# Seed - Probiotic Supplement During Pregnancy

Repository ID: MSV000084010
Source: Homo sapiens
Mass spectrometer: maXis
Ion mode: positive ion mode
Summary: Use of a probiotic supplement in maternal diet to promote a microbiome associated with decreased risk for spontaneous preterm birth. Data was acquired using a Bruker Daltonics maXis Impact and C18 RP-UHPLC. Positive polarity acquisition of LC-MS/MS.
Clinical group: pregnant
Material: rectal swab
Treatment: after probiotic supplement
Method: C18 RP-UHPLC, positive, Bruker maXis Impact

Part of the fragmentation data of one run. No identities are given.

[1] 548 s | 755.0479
mz <- c(117.090, 157.101, 175.132, 233.174, 389.250, 447.297, 505.342, 563.380, 621.417, 622.429, 679.466, 751.518, 752.520, 753.488)
y <- c(65, 40, 33, 55, 100, 90, 59, 26, 42, 33, 43, 26, 36, 30)

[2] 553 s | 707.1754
mz <- c(99.079, 108.084, 115.073, 117.090, 137.106, 166.129, 175.132, 223.062, 225.049, 233.173, 281.051, 299.063, 300.061, 301.060, 341.024, 343.017, 355.071, 356.070, 357.065, 358.071, 359.038, 361.025, 365.138, 366.139, 373.107, 431.096, 447.293, 563.382, 705.434, 705.494, 707.175)
y <- c(1, 2, 1, 3, 1, 1, 1, 1, 1, 1, 1, 1, 1, 1, 1, 1, 2, 2, 2, 1, 1, 1, 5, 1, 1, 1, 1, 1, 1, 1, 100)

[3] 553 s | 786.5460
mz <- c(108.084, 117.090, 175.131, 260.236, 284.812, 337.109, 365.133, 505.338, 570.536, 588.544, 621.421, 783.591, 783.879, 784.537, 784.616, 786.548)
y <- c(1, 2, 1, 1, 1, 1, 1, 1, 1, 1, 1, 1, 1, 1, 1, 100)

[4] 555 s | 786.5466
mz <- c(783.881, 786.548)
y <- c(1, 100)

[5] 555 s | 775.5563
mz <- c(81.029, 99.080, 115.074, 117.089, 157.102, 157.122, 175.132, 186.122, 215.146, 233.174, 255.156, 291.217, 313.201, 331.208, 371.240, 389.253, 390.258, 445.280, 447.295, 448.302, 487.328, 503.322, 505.339, 506.340, 561.365, 563.382, 564.385, 603.416, 619.408, 621.423, 622.426, 677.451, 679.463, 680.468, 737.514, 738.510)
y <- c(21, 12, 19, 85, 35, 26, 92, 55, 20, 52, 15, 14, 23, 39, 22, 80, 23, 18, 100, 27, 13, 24, 86, 32, 13, 85, 22, 13, 16, 62, 14, 17, 35, 21, 56, 21)

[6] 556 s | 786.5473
mz <- c(785.539, 786.042, 786.547)
y <- c(4, 3, 100)

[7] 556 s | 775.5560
mz <- c(81.030, 99.079, 115.074, 117.090, 157.102, 157.122, 175.132, 176.136, 186.123, 215.143, 233.175, 313.199, 331.209, 371.240, 387.236, 389.254, 390.258, 429.283, 445.278, 447.295, 448.298, 487.328, 503.324, 505.340, 506.344, 561.367, 563.380, 564.385, 619.410, 621.425, 622.427, 679.465, 680.473, 735.490, 737.511, 738.504)
y <- c(13, 21, 27, 99, 32, 32, 54, 16, 43, 16, 36, 21, 36, 23, 13, 81, 18, 12, 18, 100, 30, 13, 22, 79, 30, 17, 78, 26, 16, 58, 22, 59, 18, 14, 49, 20)

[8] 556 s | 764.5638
mz <- c(71.083, 87.043, 99.080, 101.096, 108.085, 109.086, 115.074, 116.075, 117.090, 118.093, 137.105, 157.121, 158.127, 159.135, 166.126, 175.133, 176.134, 195.148, 204.152, 215.167, 231.157, 233.175, 234.176, 251.185, 252.189, 291.217, 309.227, 337.105, 349.256, 367.271, 368.275, 425.316, 483.355, 761.577, 762.508)
y <- c(4, 42, 39, 13, 57, 3, 36, 4, 100, 5, 26, 46, 6, 5, 19, 93, 7, 8, 11, 8, 4, 41, 6, 4, 3, 12, 12, 10, 5, 11, 6, 7, 4, 4, 4)

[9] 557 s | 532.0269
mz <- c(154.052, 174.069, 175.071, 191.015, 233.113, 247.049, 249.067, 261.148, 289.783, 307.103, 309.100, 316.798, 318.796, 334.814, 336.802, 347.143, 363.787, 365.142, 379.810, 381.806, 406.794, 408.788, 426.796, 447.296, 453.794, 471.789, 481.238, 529.327, 530.021, 532.027)
y <- c(9, 8, 9, 6, 6, 7, 7, 10, 7, 6, 6, 5, 16, 6, 6, 8, 13, 7, 6, 8, 9, 12, 6, 7, 5, 7, 6, 7, 5, 100)

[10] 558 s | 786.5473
mz <- c(785.539, 786.042, 786.547)
y <- c(7, 6, 100)

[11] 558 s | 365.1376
mz <- c(184.890, 284.295, 285.302, 324.330, 365.136)
y <- c(4, 61, 15, 5, 100)

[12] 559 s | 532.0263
mz <- c(174.069, 175.070, 191.020, 203.090, 207.016, 232.116, 233.112, 247.050, 249.063, 261.130, 275.162, 276.165, 316.799, 318.792, 336.794, 361.788, 363.177, 363.790, 365.154, 366.149, 367.145, 381.797, 397.797, 406.783, 408.785, 415.813, 423.195, 426.797, 453.794, 532.026)
y <- c(6, 6, 6, 5, 6, 5, 9, 6, 13, 9, 24, 6, 6, 19, 4, 5, 5, 8, 6, 5, 5, 5, 4, 6, 6, 6, 4, 7, 11, 100)

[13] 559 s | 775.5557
mz <- c(81.030, 99.079, 115.074, 117.090, 157.102, 157.121, 175.132, 186.123, 215.147, 233.174, 255.156, 313.199, 331.211, 371.244, 387.237, 389.253, 390.254, 429.286, 445.278, 447.295, 448.299, 503.323, 505.338, 506.342, 561.364, 563.381, 564.385, 619.406, 621.423, 622.425, 677.453, 679.466, 680.470, 735.492, 737.509, 738.513)
y <- c(17, 19, 38, 85, 33, 27, 55, 35, 10, 36, 14, 36, 29, 16, 20, 91, 18, 10, 23, 100, 25, 17, 87, 22, 19, 76, 22, 21, 72, 21, 16, 54, 21, 12, 42, 19)

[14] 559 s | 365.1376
mz <- c(163.072, 243.099, 284.298, 285.300, 365.137)
y <- c(5, 9, 24, 4, 100)

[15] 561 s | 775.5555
mz <- c(81.030, 99.079, 115.074, 117.090, 157.102, 157.119, 175.132, 186.123, 233.175, 255.155, 313.200, 331.212, 371.240, 387.236, 389.253, 390.254, 429.284, 445.279, 447.295, 448.296, 503.323, 505.337, 506.343, 561.366, 563.381, 564.384, 619.406, 621.424, 622.428, 677.453, 679.468, 680.470, 737.510, 738.510, 772.024, 772.528)
y <- c(19, 26, 56, 90, 35, 22, 55, 30, 40, 13, 39, 36, 18, 25, 90, 16, 13, 32, 100, 28, 27, 83, 24, 30, 79, 25, 24, 67, 23, 14, 59, 21, 49, 21, 24, 14)

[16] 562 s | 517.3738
mz <- c(87.043, 108.083, 117.091, 233.114, 234.113, 235.131, 251.132, 389.242, 447.296, 505.329, 515.315, 515.372)
y <- c(4, 4, 9, 100, 10, 19, 7, 4, 8, 4, 4, 6)

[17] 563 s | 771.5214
mz <- c(81.029, 97.064, 115.074, 117.090, 157.102, 157.121, 173.117, 175.132, 186.123, 233.174, 255.158, 313.199, 329.192, 331.211, 371.244, 387.237, 389.253, 445.279, 447.294, 448.297, 503.325, 505.337, 506.342, 561.365, 562.369, 563.382, 564.383, 619.407, 620.411, 621.426, 622.423, 677.451, 679.464, 737.506, 738.509, 771.522)
y <- c(5, 4, 21, 22, 6, 5, 3, 13, 6, 8, 5, 7, 4, 8, 4, 15, 24, 13, 18, 4, 9, 19, 3, 9, 4, 18, 4, 5, 3, 15, 5, 6, 13, 10, 4, 100)

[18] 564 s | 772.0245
mz <- c(99.079, 115.074, 117.089, 156.094, 157.102, 157.120, 175.131, 186.124, 233.176, 311.182, 313.200, 331.209, 337.104, 371.241, 387.236, 389.249, 390.264, 445.280, 447.294, 448.305, 503.325, 505.340, 561.365, 563.383, 564.388, 619.411, 621.425, 677.451, 679.464, 680.468, 737.500, 748.511, 749.022, 749.521, 770.520, 772.025)
y <- c(4, 10, 10, 2, 3, 4, 8, 3, 3, 2, 4, 4, 2, 3, 5, 9, 2, 7, 10, 2, 6, 9, 6, 7, 3, 4, 8, 2, 6, 2, 5, 4, 2, 2, 5, 100)

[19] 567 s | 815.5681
mz <- c(337.106, 505.328, 652.587, 812.560, 813.557, 815.568)
y <- c(1, 1, 1, 1, 1, 100)

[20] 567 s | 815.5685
mz <- c(634.584, 815.567)
y <- c(1, 100)

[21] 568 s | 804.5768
mz <- c(81.030, 99.079, 101.095, 115.075, 117.089, 157.102, 157.118, 175.132, 186.123, 215.143, 233.173, 255.156, 313.199, 331.210, 371.244, 387.235, 389.252, 390.256, 447.295, 448.301, 503.320, 505.339, 506.346, 561.364, 563.378, 564.382, 619.406, 621.424, 622.433, 679.468, 680.470, 737.509, 738.502, 795.553, 802.896, 804.568)
y <- c(14, 17, 12, 16, 58, 32, 21, 47, 21, 11, 29, 11, 19, 19, 18, 10, 66, 12, 63, 15, 14, 48, 15, 12, 52, 13, 12, 49, 13, 40, 18, 42, 10, 27, 100, 15)

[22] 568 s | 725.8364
mz <- c(99.080, 117.091, 157.120, 175.136, 327.211, 447.295, 621.424, 679.467, 711.490, 722.495, 723.490, 725.836)
y <- c(2, 2, 2, 1, 1, 1, 1, 2, 1, 1, 1, 100)

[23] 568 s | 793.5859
mz <- c(87.042, 99.079, 108.084, 115.074, 117.090, 118.093, 137.105, 157.121, 158.124, 166.127, 175.131, 176.135, 195.151, 233.173, 234.177, 251.182, 291.215, 309.228, 337.100, 349.255, 367.270, 380.248, 389.253, 409.268, 425.307, 438.288, 447.295, 467.309, 467.810, 483.355, 496.334, 525.355, 525.859, 554.373, 583.403, 612.418)
y <- c(26, 50, 57, 37, 100, 7, 20, 33, 7, 23, 71, 12, 6, 42, 8, 7, 14, 12, 6, 8, 11, 13, 9, 24, 7, 25, 7, 19, 7, 7, 15, 9, 8, 10, 7, 8)

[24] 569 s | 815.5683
mz <- c(814.560, 815.061, 815.568)
y <- c(6, 6, 100)

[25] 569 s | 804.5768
mz <- c(81.030, 99.079, 115.073, 117.090, 157.102, 157.120, 175.132, 186.123, 233.174, 291.217, 313.200, 331.211, 371.243, 387.235, 389.252, 390.257, 445.276, 447.295, 448.296, 503.320, 505.339, 506.343, 561.365, 563.380, 564.384, 619.409, 621.424, 622.426, 677.451, 679.465, 680.470, 737.507, 738.506, 795.551, 796.556, 802.893)
y <- c(17, 30, 33, 97, 45, 35, 69, 56, 42, 16, 37, 31, 18, 19, 89, 29, 18, 100, 20, 18, 87, 24, 18, 81, 32, 16, 81, 22, 22, 63, 24, 58, 22, 39, 16, 70)

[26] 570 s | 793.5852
mz <- c(87.042, 99.079, 101.095, 108.084, 115.074, 117.090, 137.105, 157.103, 157.122, 159.138, 166.127, 173.118, 175.132, 176.137, 195.147, 215.161, 233.174, 291.216, 309.229, 367.267, 389.252, 409.269, 425.315, 438.292, 438.791, 447.293, 467.311, 496.334, 496.846, 525.352, 525.860, 554.376, 554.870, 583.397, 583.902, 612.417)
y <- c(32, 38, 9, 77, 47, 98, 34, 8, 29, 10, 16, 7, 100, 13, 8, 9, 45, 9, 13, 9, 6, 8, 15, 8, 9, 7, 13, 8, 7, 9, 7, 7, 7, 7, 6, 6)

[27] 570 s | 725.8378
mz <- c(115.073, 117.089, 157.122, 175.135, 337.111, 365.137, 679.472, 685.442, 723.485, 725.835)
y <- c(1, 2, 2, 1, 4, 1, 1, 2, 2, 100)

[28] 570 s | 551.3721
mz <- c(174.072, 175.067, 191.018, 247.049, 249.063, 251.055, 298.341, 309.102, 365.149, 423.185, 505.339, 551.373)
y <- c(4, 3, 2, 3, 9, 2, 2, 2, 2, 2, 2, 100)

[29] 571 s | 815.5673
mz <- c(814.560, 815.062, 815.568)
y <- c(9, 8, 100)

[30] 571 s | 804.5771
mz <- c(81.030, 99.079, 115.074, 117.090, 157.102, 157.121, 175.132, 186.123, 215.144, 233.174, 313.199, 331.211, 371.243, 387.235, 389.252, 390.255, 445.279, 447.295, 448.300, 503.321, 505.338, 506.342, 561.362, 563.380, 564.382, 619.405, 621.424, 622.428, 677.449, 679.466, 680.469, 737.508, 738.512, 795.554, 796.553, 802.894)
y <- c(13, 18, 35, 82, 32, 29, 58, 33, 13, 38, 27, 28, 19, 20, 91, 17, 23, 100, 20, 17, 86, 22, 18, 66, 19, 20, 75, 25, 15, 63, 22, 52, 22, 39, 19, 41)

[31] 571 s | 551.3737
mz <- c(154.055, 174.069, 193.017, 232.112, 233.111, 247.045, 249.041, 249.063, 251.056, 307.102, 347.139, 367.140, 447.294, 481.235, 505.334, 548.051, 549.705, 551.372)
y <- c(2, 3, 2, 3, 3, 4, 2, 2, 2, 2, 2, 2, 2, 2, 3, 2, 2, 100)

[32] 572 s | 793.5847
mz <- c(59.051, 79.063, 87.042, 97.064, 99.079, 101.094, 108.084, 115.075, 116.078, 117.090, 118.093, 137.106, 157.120, 159.137, 166.127, 173.116, 175.132, 176.136, 195.146, 215.163, 231.159, 233.174, 234.177, 251.185, 291.217, 309.228, 349.256, 367.269, 380.246, 425.315, 467.311, 483.357, 496.330, 525.856, 554.378, 583.396)
y <- c(4, 8, 41, 9, 33, 15, 70, 37, 4, 100, 8, 22, 39, 9, 18, 8, 82, 6, 5, 6, 5, 41, 4, 6, 10, 7, 6, 13, 4, 9, 8, 6, 6, 4, 5, 4)

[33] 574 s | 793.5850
mz <- c(59.049, 79.063, 87.042, 97.064, 99.079, 101.095, 108.085, 115.074, 116.078, 117.089, 118.094, 137.106, 157.121, 166.127, 173.117, 175.132, 176.134, 190.900, 195.147, 215.162, 233.174, 234.177, 291.218, 309.229, 349.260, 367.271, 368.275, 409.272, 425.309, 438.286, 467.310, 467.812, 483.357, 496.332, 496.834, 525.354)
y <- c(6, 4, 32, 5, 31, 10, 58, 38, 6, 100, 8, 24, 38, 19, 5, 69, 6, 4, 6, 4, 40, 5, 11, 8, 4, 15, 4, 4, 7, 9, 7, 4, 4, 7, 5, 6)

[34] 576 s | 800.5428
mz <- c(99.079, 115.074, 117.089, 157.102, 157.121, 175.133, 186.123, 233.175, 313.196, 331.209, 371.242, 387.238, 389.251, 390.256, 429.281, 445.279, 447.294, 448.301, 503.324, 505.336, 561.366, 563.382, 619.412, 621.422, 622.424, 677.453, 679.463, 680.469, 735.489, 737.508, 738.507, 777.540, 793.534, 795.550, 796.561, 800.542)
y <- c(6, 21, 25, 8, 6, 19, 8, 15, 8, 9, 5, 9, 26, 4, 5, 11, 35, 4, 9, 21, 8, 22, 7, 24, 6, 4, 18, 10, 6, 16, 5, 4, 5, 11, 5, 100)

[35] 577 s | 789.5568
mz <- c(81.031, 87.043, 97.063, 99.079, 101.095, 108.084, 115.074, 116.079, 117.089, 137.105, 157.120, 158.125, 159.137, 166.126, 175.133, 215.159, 233.174, 261.169, 291.217, 309.231, 337.105, 341.195, 359.213, 367.268, 387.240, 389.252, 417.248, 475.293, 533.333, 563.376, 591.364, 649.416, 679.459, 737.505, 786.523, 787.557)
y <- c(9, 54, 8, 27, 19, 44, 54, 8, 100, 27, 47, 8, 12, 12, 88, 7, 44, 11, 17, 7, 10, 14, 8, 8, 10, 7, 26, 12, 14, 7, 9, 9, 12, 14, 11, 8)

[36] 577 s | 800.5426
mz <- c(81.030, 87.042, 99.078, 115.074, 117.090, 157.106, 175.132, 186.123, 233.175, 255.154, 313.200, 329.193, 331.213, 371.239, 387.236, 389.251, 445.280, 447.295, 487.324, 503.322, 505.339, 506.340, 545.369, 561.364, 563.381, 621.419, 622.435, 677.449, 679.466, 680.468, 737.508, 738.512, 777.541, 795.549, 796.551, 800.542)
y <- c(3, 2, 3, 10, 13, 4, 10, 5, 4, 2, 4, 2, 4, 2, 4, 13, 5, 13, 2, 4, 13, 3, 2, 4, 12, 8, 3, 4, 9, 4, 8, 2, 2, 5, 3, 100)

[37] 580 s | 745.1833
mz <- c(186.123, 233.221, 250.253, 262.253, 263.253, 280.264, 282.278, 300.290, 301.290, 337.106, 532.503, 544.514, 545.518, 546.527, 562.521, 563.523, 724.570, 725.586, 741.830, 742.504, 742.588, 745.184)
y <- c(2, 2, 3, 51, 13, 11, 2, 4, 2, 6, 2, 12, 8, 4, 11, 3, 4, 4, 3, 2, 2, 100)

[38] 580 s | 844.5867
mz <- c(117.090, 190.899, 337.105, 365.141, 679.475, 815.576, 816.057, 841.590, 841.926, 842.261, 842.589, 842.924, 843.064, 844.589)
y <- c(1, 1, 1, 1, 1, 1, 1, 2, 2, 2, 1, 1, 1, 100)

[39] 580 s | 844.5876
mz <- c(337.103, 447.298, 841.583, 841.919, 842.253, 842.591, 844.588)
y <- c(1, 1, 1, 1, 1, 1, 100)

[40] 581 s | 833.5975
mz <- c(81.029, 99.078, 115.073, 117.090, 157.101, 157.121, 175.132, 186.124, 197.115, 233.174, 244.166, 291.218, 313.200, 331.210, 387.235, 389.251, 429.283, 445.282, 447.295, 448.297, 503.322, 505.338, 506.343, 561.366, 563.380, 564.381, 619.410, 621.420, 622.430, 677.456, 679.465, 680.468, 735.491, 737.506, 795.552, 796.554)
y <- c(19, 17, 43, 83, 32, 33, 54, 37, 16, 32, 18, 18, 25, 33, 17, 87, 15, 30, 95, 26, 17, 100, 25, 16, 69, 21, 20, 63, 27, 16, 69, 22, 15, 56, 41, 17)
